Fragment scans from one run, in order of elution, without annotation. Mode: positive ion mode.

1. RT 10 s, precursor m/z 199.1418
  54.9862[66]
  57.9344[80]
  84.0774[45]
  97.9876[112]
  98.9558[129]
  98.9717[999]
  99.0083[39]
  113.9794[62]
  114.0223[33]
  115.0279[35]
  115.0468[62]
  116.9419[88]
  129.0975[49]
  138.9604[68]
  139.9956[169]
  140.0341[47]
  157.0896[357]
  157.1242[41]
  157.9677[600]
  158.0052[707]
  180.9690[143]
  181.0138[97]

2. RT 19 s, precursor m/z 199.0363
  54.9862[36]
  71.0505[41]
  71.9525[48]
  80.9674[171]
  83.0434[103]
  84.0804[45]
  88.1060[61]
  98.9571[129]
  98.9770[999]
  115.0493[70]
  116.9429[109]
  129.1006[97]
  139.0797[57]
  139.9975[168]
  140.0659[77]
  140.1027[38]
  153.0526[60]
  157.0939[503]
  157.1291[127]
  157.9651[275]
  158.0048[463]
  181.0197[131]

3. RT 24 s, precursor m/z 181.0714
  55.0260[92]
  67.0311[98]
  69.0450[172]
  69.0667[44]
  77.0437[47]
  83.0437[40]
  96.0506[70]
  98.9702[255]
  108.0530[46]
  110.0670[182]
  113.0313[42]
  120.9243[134]
  120.9627[999]
  122.0487[78]
  123.0360[123]
  124.0445[833]
  135.0620[111]
  136.9732[91]
  137.0757[122]
  138.0594[729]
  139.9970[147]
  163.0532[188]

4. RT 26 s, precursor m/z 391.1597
  149.0218[24]
  165.0690[127]
  166.0770[205]
  201.0456[32]
  202.0490[46]
  203.0435[999]
  391.1601[719]

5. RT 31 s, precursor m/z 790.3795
  105.0711[57]
  121.0654[31]
  267.1211[77]
  281.1018[33]
  369.1705[24]
  387.1794[999]
  404.2075[594]
  790.3795[277]

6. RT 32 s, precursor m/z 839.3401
  425.1350[283]
  453.1666[999]
  839.3358[154]

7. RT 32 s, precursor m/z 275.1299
  167.0715[157]
  180.0817[20]
  201.0329[33]
  202.0418[29]
  230.0726[999]
  275.1312[210]

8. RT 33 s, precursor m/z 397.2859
  119.0866[914]
  120.0830[34]
  121.0985[28]
  133.0632[33]
  146.0972[28]
  163.1255[33]
  169.0981[21]
  171.1147[19]
  176.1297[39]
  177.1411[35]
  195.1219[23]
  263.1197[42]
  329.9483[20]
  340.2282[37]
  343.9926[25]
  380.2478[47]
  380.3078[21]
  397.2839[999]

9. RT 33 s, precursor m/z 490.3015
  59.0742[20]
  74.0993[360]
  75.1022[119]
  76.0771[124]
  100.1221[65]
  102.1283[40]
  119.0868[448]
  135.0834[122]
  279.2264[66]
  415.2230[27]
  417.1969[53]
  473.2165[999]
  473.2444[28]
  473.2925[114]
  473.3156[85]

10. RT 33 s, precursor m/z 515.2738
  55.0576[33]
  83.0869[101]
  84.0903[26]
  100.1136[999]
  101.1156[364]
  119.0858[403]
  120.0894[187]
  135.0804[91]
  136.0832[39]
  281.1391[57]
  282.1409[60]
  415.2100[254]
  416.2145[838]
  513.6777[53]

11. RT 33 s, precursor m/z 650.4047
  119.0852[47]
  203.1427[20]
  219.1745[699]
  281.1359[15]
  415.2107[196]
  432.2382[31]
  437.1937[14]
  650.4023[999]

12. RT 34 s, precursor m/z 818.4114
  119.0857[112]
  135.0805[29]
  281.1380[60]
  387.1805[265]
  404.2057[155]
  415.2111[999]
  432.2374[505]
  818.4086[275]

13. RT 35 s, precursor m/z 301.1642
  55.0225[211]
  88.1128[22]
  99.0473[48]
  100.0485[24]
  113.0604[999]
  132.9268[41]
  147.0194[159]
  171.1063[31]
  180.9758[362]
  188.9994[90]
  200.0638[34]
  214.1473[26]
  225.0789[54]
  238.1841[37]
  240.9899[74]
  241.0403[331]
  245.0021[37]
  255.1082[76]
  266.2190[97]

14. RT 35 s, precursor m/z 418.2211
  91.0560[19]
  116.0596[10]
  117.0729[11]
  118.0682[11]
  119.0856[427]
  120.0890[421]
  121.0933[140]
  122.1013[24]
  135.0803[50]
  136.0843[43]
  138.0909[10]
  256.9583[16]
  267.1225[18]
  283.1418[21]
  284.1465[10]
  284.1631[10]
  327.1467[31]
  383.2373[40]
  401.1833[53]
  401.2007[28]
  401.2391[33]
  418.2200[999]

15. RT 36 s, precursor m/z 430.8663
  105.0722[54]
  119.0850[116]
  133.0642[999]
  135.0891[35]
  151.0759[168]
  279.1200[215]
  297.1333[764]
  311.1898[54]
  371.2077[88]
  395.3142[121]
  413.1868[185]
  414.1915[93]
  414.2073[93]
  415.1960[62]
  415.2155[247]

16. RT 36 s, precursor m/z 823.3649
  409.1606[213]
  437.1927[999]
  823.3640[290]

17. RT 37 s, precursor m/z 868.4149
  453.1661[999]
  454.1704[989]

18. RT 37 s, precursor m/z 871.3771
  437.1918[60]
  453.1668[116]
  454.1709[278]
  455.1665[900]
  456.1699[999]
  457.1715[588]
  871.3773[495]

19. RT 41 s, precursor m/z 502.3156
  70.0671[37]
  88.0769[688]
  88.1131[932]
  119.0862[460]
  135.0800[99]
  281.1373[96]
  397.1979[23]
  415.2111[999]
  500.6728[29]
  500.7159[25]

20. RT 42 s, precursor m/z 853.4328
  437.1932[698]
  438.1969[999]
  439.1999[664]

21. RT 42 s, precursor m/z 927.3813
  453.1565[136]
  513.1790[999]
  867.3586[391]
  927.3824[509]

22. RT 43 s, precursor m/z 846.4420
  119.0863[118]
  135.0813[48]
  281.1393[112]
  295.1183[33]
  397.2016[36]
  415.2107[999]
  432.2373[350]
  846.4393[126]

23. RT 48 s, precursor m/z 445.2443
  59.0634[161]
  119.0860[23]
  120.0865[32]
  131.0884[39]
  133.0640[29]
  177.1654[11]
  341.0169[86]
  344.1308[8]
  392.3275[25]
  400.2067[110]
  428.2038[35]
  445.2456[999]

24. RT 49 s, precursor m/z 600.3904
  89.0638[6]
  100.1127[48]
  119.0874[69]
  135.0844[12]
  186.1582[11]
  186.2243[20]
  221.1425[8]
  230.2465[13]
  231.2565[8]
  281.1415[32]
  283.1707[10]
  295.1140[7]
  297.1393[14]
  371.2298[24]
  397.1942[8]
  415.2109[230]
  449.2511[6]
  459.2742[6]
  501.2856[52]
  538.1314[18]
  565.4373[11]
  600.3901[999]

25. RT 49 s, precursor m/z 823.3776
  407.1819[52]
  408.1859[74]
  409.1716[278]
  437.1922[999]
  438.1959[72]
  439.2018[47]
  823.3770[486]

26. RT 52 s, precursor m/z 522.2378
  260.9913[63]
  337.0227[101]
  393.0848[435]
  437.1891[35]
  449.1481[999]
  466.1718[21]
  505.2137[115]
  522.2370[171]

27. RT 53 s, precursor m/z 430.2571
  88.1123[36]
  100.1122[25]
  105.0699[38]
  111.0413[23]
  119.0862[63]
  133.0649[999]
  151.0762[21]
  251.1285[703]
  263.1263[102]
  279.1226[268]
  385.1988[98]
  385.2160[30]
  395.1856[48]
  412.2678[77]
  413.1960[421]
  430.2577[984]

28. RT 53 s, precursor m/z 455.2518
  59.0631[260]
  101.1158[8]
  119.0861[26]
  120.0890[13]
  239.1484[7]
  240.1600[7]
  318.0887[12]
  335.1918[7]
  356.1604[6]
  356.2044[10]
  395.1676[6]
  402.3057[12]
  420.3100[7]
  420.3490[9]
  437.3252[7]
  438.2405[7]
  438.3411[16]
  453.7094[7]
  455.2535[999]

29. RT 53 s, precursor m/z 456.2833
  59.0629[347]
  88.0780[172]
  88.1138[477]
  119.0876[175]
  156.1385[272]
  251.1947[79]
  261.1099[100]
  279.2262[82]
  279.2377[76]
  303.2317[144]
  337.2052[76]
  357.3004[145]
  367.2989[68]
  375.3214[297]
  385.3138[147]
  397.1967[197]
  403.3220[585]
  411.2403[143]
  421.3336[999]
  439.2307[105]
  439.2513[132]
  439.3420[855]

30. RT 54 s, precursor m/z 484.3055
  55.0572[6]
  83.0866[25]
  88.0768[43]
  88.1136[129]
  100.1134[259]
  119.0842[10]
  133.0652[62]
  251.1270[97]
  263.1311[6]
  283.1811[5]
  385.1995[21]
  389.3306[5]
  397.2022[12]
  403.3590[40]
  413.3418[44]
  431.3525[70]
  449.3602[59]
  467.3743[55]
  482.7520[7]
  482.7881[5]
  484.3035[999]

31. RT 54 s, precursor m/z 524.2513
  331.1300[114]
  339.0363[44]
  377.0911[54]
  387.1911[80]
  394.0920[21]
  395.1001[186]
  433.1550[68]
  450.1526[50]
  451.1639[999]
  507.2257[89]
  524.2555[223]

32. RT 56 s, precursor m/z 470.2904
  74.0980[424]
  88.1142[69]
  89.0614[89]
  100.1126[384]
  133.0870[102]
  184.0726[131]
  185.0758[80]
  186.0808[56]
  215.2005[99]
  259.2325[80]
  327.2016[201]
  371.1908[109]
  389.3415[416]
  397.1972[88]
  407.3471[85]
  416.3524[66]
  417.3366[285]
  429.1396[94]
  435.3496[440]
  452.3419[57]
  453.2344[101]
  453.3447[999]

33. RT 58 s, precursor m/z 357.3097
  59.0632[999]
  88.0760[48]
  88.1152[29]
  119.0783[45]
  128.0638[23]
  130.0729[23]
  133.0687[35]
  145.0996[25]
  227.0460[154]
  228.0495[152]
  228.0623[46]
  253.1406[49]
  283.1103[154]
  284.1093[209]
  284.1185[52]
  284.1310[26]
  340.1751[650]
  357.3089[790]

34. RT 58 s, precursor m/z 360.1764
  105.0341[206]
  163.0747[999]
  214.9513[32]
  343.1545[220]
  360.1794[78]

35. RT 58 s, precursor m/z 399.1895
  83.0500[48]
  100.1106[117]
  101.1170[70]
  119.0855[368]
  120.0924[40]
  128.0582[28]
  129.0713[28]
  135.0788[44]
  175.0159[59]
  199.0723[98]
  220.1277[51]
  227.0437[74]
  235.1463[97]
  256.9642[106]
  256.9774[29]
  265.1323[35]
  283.1020[30]
  287.0665[212]
  299.1594[114]
  338.9684[226]
  339.2141[46]
  343.1311[999]

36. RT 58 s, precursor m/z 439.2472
  83.0504[57]
  100.1147[118]
  101.1161[47]
  119.0851[999]
  133.0650[150]
  214.9610[58]
  223.1704[47]
  261.1126[528]
  263.1283[76]
  297.1447[41]
  305.1340[82]
  305.1751[89]
  368.3055[45]
  375.3358[122]
  381.2460[61]
  385.3286[46]
  386.3078[62]
  393.3386[140]
  403.3144[126]
  403.3599[63]
  421.3363[125]
  421.3570[32]

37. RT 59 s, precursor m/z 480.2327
  100.1160[243]
  119.0890[631]
  221.1523[64]
  253.1979[91]
  257.0234[92]
  281.0556[48]
  293.1898[49]
  381.3108[168]
  399.3242[400]
  419.2129[410]
  420.1920[985]
  420.2296[142]
  427.3282[710]
  435.1782[708]
  445.3292[725]
  463.2027[185]
  463.2459[554]
  463.3400[999]

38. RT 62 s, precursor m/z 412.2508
  55.0561[26]
  74.0985[17]
  83.0874[68]
  100.1130[765]
  133.0644[43]
  146.1537[33]
  199.1205[16]
  245.1158[46]
  313.1371[32]
  320.2533[17]
  349.1775[21]
  352.1820[56]
  359.2903[102]
  367.1833[38]
  377.3047[109]
  395.1800[54]
  395.3108[88]
  395.3817[37]
  412.2488[999]

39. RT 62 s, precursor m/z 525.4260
  59.0624[999]
  111.0912[645]
  119.0880[237]
  187.1501[198]
  259.1949[194]
  319.1955[216]
  355.2180[546]
  426.3423[199]
  434.1456[335]
  451.1646[410]
  452.1601[770]
  452.1896[205]
  465.1647[208]
  469.1257[192]
  472.3587[367]
  489.3368[267]
  490.3319[214]
  507.3316[272]
  508.2444[218]
  508.3693[363]
  508.3792[272]
  516.8462[220]

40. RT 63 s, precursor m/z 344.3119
  98.9840[163]
  100.1120[29]
  144.0960[30]
  152.0612[34]
  157.1010[74]
  159.1187[25]
  168.0562[31]
  174.9908[118]
  215.0296[54]
  227.0757[25]
  233.0376[30]
  242.9834[26]
  250.9998[158]
  251.0436[48]
  291.2709[28]
  309.2365[34]
  326.2516[58]
  327.0072[400]
  327.0784[999]
  327.1949[96]
  327.2311[25]
  344.3158[224]

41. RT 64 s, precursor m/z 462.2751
  119.0841[173]
  120.0896[164]
  135.0810[91]
  163.1462[60]
  187.1455[64]
  196.1160[99]
  196.1445[199]
  223.1650[213]
  240.2282[167]
  341.0106[195]
  385.1744[61]
  399.2609[117]
  402.2049[63]
  409.3167[182]
  416.2162[112]
  417.2226[628]
  427.2327[113]
  445.1073[223]
  445.1396[124]
  445.3244[261]
  445.3508[66]
  462.2756[999]

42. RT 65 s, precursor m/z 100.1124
  53.0418[41]
  55.0576[999]
  83.0878[709]
  100.1141[717]

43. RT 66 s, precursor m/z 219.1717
  54.9892[27]
  79.0536[14]
  91.0542[15]
  98.9749[404]
  105.0681[15]
  107.0881[19]
  119.0881[15]
  121.1042[22]
  133.0997[25]
  145.0976[17]
  147.0780[25]
  149.0962[92]
  156.0912[13]
  158.9952[67]
  159.0329[141]
  159.0744[13]
  161.1306[22]
  174.1004[26]
  189.1266[139]
  203.1422[115]
  204.1540[20]
  219.1735[999]

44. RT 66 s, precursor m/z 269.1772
  57.0723[20]
  80.9747[57]
  82.9796[30]
  98.9843[977]
  99.9885[44]
  100.9881[999]
  155.0458[82]
  156.0502[100]
  157.0502[226]
  209.1162[26]
  211.1074[27]
  212.1118[152]
  213.1130[334]
  269.1778[536]

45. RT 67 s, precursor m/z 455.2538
  59.0625[498]
  100.1103[20]
  119.0881[21]
  219.1701[11]
  337.1932[13]
  395.0899[24]
  395.1530[38]
  401.3425[24]
  419.3447[44]
  437.3143[10]
  438.3716[10]
  455.2530[999]

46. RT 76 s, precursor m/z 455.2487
  59.0629[361]
  100.1138[34]
  119.0852[365]
  133.0610[62]
  187.0955[27]
  205.1588[35]
  217.1223[29]
  240.1509[31]
  245.2211[31]
  279.1199[25]
  284.1753[25]
  284.1955[41]
  319.2598[53]
  377.3386[81]
  391.3648[29]
  395.3531[81]
  397.2030[103]
  401.3406[163]
  419.3492[96]
  419.3604[40]
  437.3638[62]
  455.2523[999]

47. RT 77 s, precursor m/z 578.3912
  104.1081[26]
  184.0725[139]
  502.3279[68]
  520.3380[999]
  578.3895[142]

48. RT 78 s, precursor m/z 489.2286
  59.0639[235]
  100.1067[19]
  105.0738[12]
  119.0857[28]
  120.0892[21]
  133.0668[53]
  134.0670[25]
  135.0817[7]
  178.1282[7]
  231.0989[15]
  249.1105[72]
  250.1164[58]
  309.1635[7]
  415.2165[21]
  416.2167[94]
  417.3748[16]
  431.1704[37]
  436.3954[42]
  472.2812[36]
  472.3313[33]
  489.2246[999]

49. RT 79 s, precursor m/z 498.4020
  89.0627[39]
  100.1130[63]
  101.1151[31]
  133.0852[78]
  161.1271[17]
  171.0958[26]
  177.1116[51]
  184.0717[97]
  185.0785[30]
  199.0721[27]
  295.2266[22]
  299.1649[31]
  327.2019[328]
  372.9727[45]
  381.3347[20]
  399.2011[26]
  399.2481[117]
  417.3654[42]
  438.1988[18]
  463.3730[28]
  481.3745[211]
  498.3987[999]

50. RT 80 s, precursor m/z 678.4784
  89.0573[7]
  100.1139[14]
  133.0875[18]
  165.0910[10]
  177.1106[12]
  184.0717[9]
  247.2057[19]
  273.2194[7]
  291.2303[31]
  309.1849[9]
  335.2560[9]
  441.2606[7]
  520.3431[7]
  558.2844[24]
  617.1776[49]
  617.4277[9]
  618.1809[261]
  618.2504[15]
  618.2792[6]
  618.3132[43]
  661.4485[142]
  678.4741[999]

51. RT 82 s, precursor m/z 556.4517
  100.1127[31]
  184.0734[35]
  223.1698[24]
  279.2340[27]
  343.2652[33]
  361.2772[31]
  371.2289[42]
  375.3593[31]
  379.2865[49]
  391.3578[82]
  393.3770[40]
  405.3718[30]
  415.2789[45]
  457.2637[45]
  457.4099[31]
  467.3891[54]
  485.4011[76]
  498.3448[106]
  503.4112[290]
  521.4192[999]
  539.4297[370]
  556.4514[356]

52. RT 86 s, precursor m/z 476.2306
  335.1796[28]
  375.1164[29]
  416.0922[26]
  431.1755[999]
  435.1268[37]
  459.2803[33]
  476.2336[634]

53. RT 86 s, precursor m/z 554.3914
  184.0730[410]
  478.3292[41]
  496.3397[999]
  519.4054[33]
  537.4110[23]
  554.3915[181]

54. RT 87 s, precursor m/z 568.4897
  83.0874[23]
  100.1131[384]
  104.1082[68]
  146.9814[52]
  184.0736[20]
  363.2892[55]
  385.2690[23]
  415.3536[28]
  433.3677[37]
  469.3883[107]
  508.3410[74]
  509.2637[906]
  568.4927[999]

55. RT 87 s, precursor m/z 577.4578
  59.0621[114]
  88.1134[50]
  263.2366[34]
  279.1231[30]
  337.2720[75]
  349.1626[61]
  431.3238[27]
  445.3694[30]
  456.1862[195]
  460.2694[46]
  478.1904[48]
  478.2919[445]
  480.3973[38]
  497.4145[33]
  517.2442[148]
  517.3557[999]
  519.3278[57]
  535.3630[31]
  559.3707[245]
  559.4031[35]
  560.4425[42]
  577.4559[823]

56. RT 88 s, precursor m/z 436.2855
  57.0724[99]
  83.0865[159]
  84.0839[160]
  97.1050[172]
  100.1135[658]
  149.0222[373]
  228.9979[132]
  317.1822[999]
  337.1809[80]
  353.1794[615]
  376.1713[85]
  376.2200[127]
  391.2842[833]
  401.3147[175]
  418.3532[89]
  419.3028[179]
  419.3185[134]

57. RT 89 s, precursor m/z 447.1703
  147.1178[31]
  159.0000[18]
  187.1152[20]
  215.1439[29]
  223.0522[41]
  259.0158[35]
  267.1652[807]
  271.2048[24]
  279.1068[48]
  327.1866[372]
  327.2270[80]
  335.0397[33]
  387.2118[50]
  387.2382[36]
  387.2791[89]
  391.1028[99]
  429.3380[56]
  447.1702[999]

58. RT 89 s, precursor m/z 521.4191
  86.0960[23]
  104.1079[126]
  105.1103[40]
  111.0431[30]
  184.0736[626]
  185.0768[168]
  223.1691[28]
  263.2408[40]
  338.2860[33]
  375.3604[41]
  379.2867[34]
  391.3608[87]
  461.2406[22]
  462.2556[77]
  465.1859[44]
  467.3923[50]
  485.3978[60]
  503.3336[296]
  503.4082[205]
  521.4215[999]

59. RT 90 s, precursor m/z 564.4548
  100.1144[30]
  119.0863[303]
  129.0552[22]
  133.0650[65]
  251.1417[21]
  279.1218[103]
  331.1457[47]
  413.1954[126]
  427.1795[41]
  501.3952[26]
  529.4264[61]
  547.2675[999]
  547.4130[29]
  564.4506[299]

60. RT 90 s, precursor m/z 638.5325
  83.0875[11]
  100.1141[181]
  184.0748[19]
  431.1839[9]
  478.2610[16]
  496.3411[25]
  518.3319[10]
  521.4019[7]
  521.4284[15]
  534.2855[65]
  539.4157[11]
  539.4429[15]
  557.4521[8]
  560.3689[13]
  578.3774[58]
  585.4570[8]
  638.5336[999]

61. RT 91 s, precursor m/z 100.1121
  53.0419[33]
  55.0579[999]
  83.0876[744]
  100.1146[616]

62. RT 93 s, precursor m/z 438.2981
  83.0874[62]
  100.1129[579]
  127.0846[17]
  133.0708[35]
  133.0838[24]
  189.1278[51]
  195.1341[27]
  239.1464[187]
  245.2251[18]
  283.1781[26]
  305.2617[20]
  325.2852[21]
  343.2975[42]
  357.3155[36]
  361.3191[39]
  375.3247[81]
  385.3120[213]
  385.3444[22]
  403.3205[195]
  421.3363[228]
  421.3588[16]
  438.2977[999]

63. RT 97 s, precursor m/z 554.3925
  104.1078[28]
  184.0731[134]
  478.3286[79]
  496.3393[999]
  554.3923[129]

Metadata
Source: Homo sapiens
Material: plasma
Treatment: peak exercise
Method: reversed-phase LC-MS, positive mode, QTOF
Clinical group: healthy control
Study: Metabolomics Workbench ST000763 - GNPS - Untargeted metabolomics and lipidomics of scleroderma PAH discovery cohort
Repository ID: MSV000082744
